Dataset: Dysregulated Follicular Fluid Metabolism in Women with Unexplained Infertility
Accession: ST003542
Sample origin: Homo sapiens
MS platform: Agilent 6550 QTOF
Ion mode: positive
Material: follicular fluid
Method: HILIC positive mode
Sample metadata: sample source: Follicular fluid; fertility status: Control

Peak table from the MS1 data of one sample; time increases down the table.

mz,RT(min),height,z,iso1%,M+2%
121.0379,5.15,5.6e3,-,-,-
170.1273,5.15,5.0e3,-,-,-
127.0850,5.15,4.7e3,-,-,-
452.2520,5.15,4.5e3,-,-,-
333.1790,5.15,4.1e3,-,-,-
384.7582,5.15,4.0e3,-,-,-
307.1658,5.15,3.4e3,-,-,-
489.3120,5.15,3.4e3,-,-,-
391.7540,5.15,3.3e3,-,-,-
375.2542,5.15,3.2e3,-,-,-
423.2675,5.15,2.7e3,-,-,-
156.0406,5.21,9.5e3,-,-,-
320.7113,5.21,3.6e3,-,-,-
405.2678,5.21,3.4e3,-,-,-
417.2716,5.21,3.0e3,-,-,-
726.3528,5.28,9.3e3,-,-,-
418.2752,5.28,3.3e3,-,-,-
311.1312,5.34,8.9e3,-,-,-
319.1634,5.34,5.4e3,-,-,-
391.2724,5.34,3.6e3,-,-,-
447.7959,5.34,2.9e3,-,-,-
209.1376,5.34,2.7e3,-,-,-
366.1666,5.40,9.0e3,-,-,-
399.1835,5.40,8.7e3,-,-,-
160.1064,5.40,8.7e3,-,-,-
309.1455,5.40,7.8e3,-,-,-
469.1303,5.40,7.7e3,-,-,-
409.2078,5.40,6.6e3,-,-,-
150.1107,5.40,6.6e3,-,-,-
460.2372,5.40,6.6e3,-,-,-
326.1725,5.40,6.4e3,-,-,-
568.3578,5.40,6.4e3,-,-,-
282.1174,5.40,6.3e3,-,-,-
137.0250,5.40,5.8e3,-,-,-
143.0799,5.40,5.6e3,-,-,-
425.2037,5.40,5.5e3,-,-,-
678.4979,5.40,5.4e3,-,-,-
155.0804,5.40,5.3e3,-,-,-
346.1398,5.40,5.3e3,-,-,-
346.2279,5.40,4.2e3,-,-,-
231.1434,5.40,4.2e3,-,-,-
487.2341,5.40,4.0e3,-,-,-
372.1832,5.40,3.3e3,-,-,-
448.7918,5.40,3.1e3,-,-,-
345.2253,5.40,3.0e3,-,-,-
289.1184,5.47,7.8e3,-,-,-
397.2086,5.47,7.3e3,-,-,-
311.1598,5.47,6.0e3,-,-,-
439.2185,5.47,4.5e3,-,-,-
600.3546,5.47,4.4e3,-,-,-
338.1694,5.47,4.3e3,-,-,-
267.1339,5.47,4.2e3,-,-,-
572.3241,5.47,4.0e3,-,-,-
150.0757,5.47,4.0e3,-,-,-
177.0566,5.47,3.7e3,-,-,-
346.1757,5.47,3.7e3,-,-,-
468.2456,5.47,3.4e3,-,-,-
360.1555,5.47,3.3e3,-,-,-
277.1169,5.47,3.1e3,-,-,-
312.2044,5.47,3.1e3,-,-,-
482.2616,5.47,2.8e3,-,-,-
505.3375,5.47,2.6e3,-,-,-
138.0537,5.53,8.7e3,-,-,-
413.2655,5.53,8.6e3,-,-,-
342.2271,5.53,6.8e3,-,-,-
349.2383,5.53,3.8e3,-,-,-
347.2294,5.53,3.2e3,-,-,-
375.7540,5.53,3.2e3,-,-,-
583.3926,5.59,8.7e3,-,-,-
654.4295,5.59,4.4e3,-,-,-
695.4547,5.59,3.5e3,-,-,-
527.3420,5.59,3.4e3,-,-,-
460.3014,5.59,3.3e3,-,-,-
709.4707,5.59,3.3e3,-,-,-
475.3076,5.59,3.2e3,-,-,-
432.7916,5.59,3.1e3,-,-,-
776.4748,5.65,7.4e3,-,-,-
706.4388,5.65,6.3e3,-,-,-
549.3277,5.65,5.5e3,-,-,-
581.3752,5.65,5.0e3,-,-,-
760.4766,5.65,4.5e3,-,-,-
438.7924,5.65,2.6e3,-,-,-
649.4346,5.74,7.6e3,-,-,-
640.4139,5.74,6.9e3,-,-,-
819.5161,5.74,5.5e3,-,-,-
464.2953,5.74,3.6e3,-,-,-
528.3399,5.74,3.4e3,-,-,-
494.3362,5.81,7.3e3,-,-,-
620.4156,5.81,7.2e3,-,-,-
454.3542,5.81,7.1e3,-,-,-
221.0194,5.81,7.1e3,-,-,-
383.3186,5.81,6.9e3,-,-,-
665.4428,5.81,5.9e3,-,-,-
689.4392,5.81,5.6e3,-,-,-
679.4545,5.81,5.4e3,-,-,-
454.3088,5.81,4.8e3,-,-,-
536.3425,5.81,4.6e3,-,-,-
338.2603,5.81,4.5e3,-,-,-
805.5331,5.81,4.5e3,-,-,-
566.4138,5.81,3.0e3,-,-,-
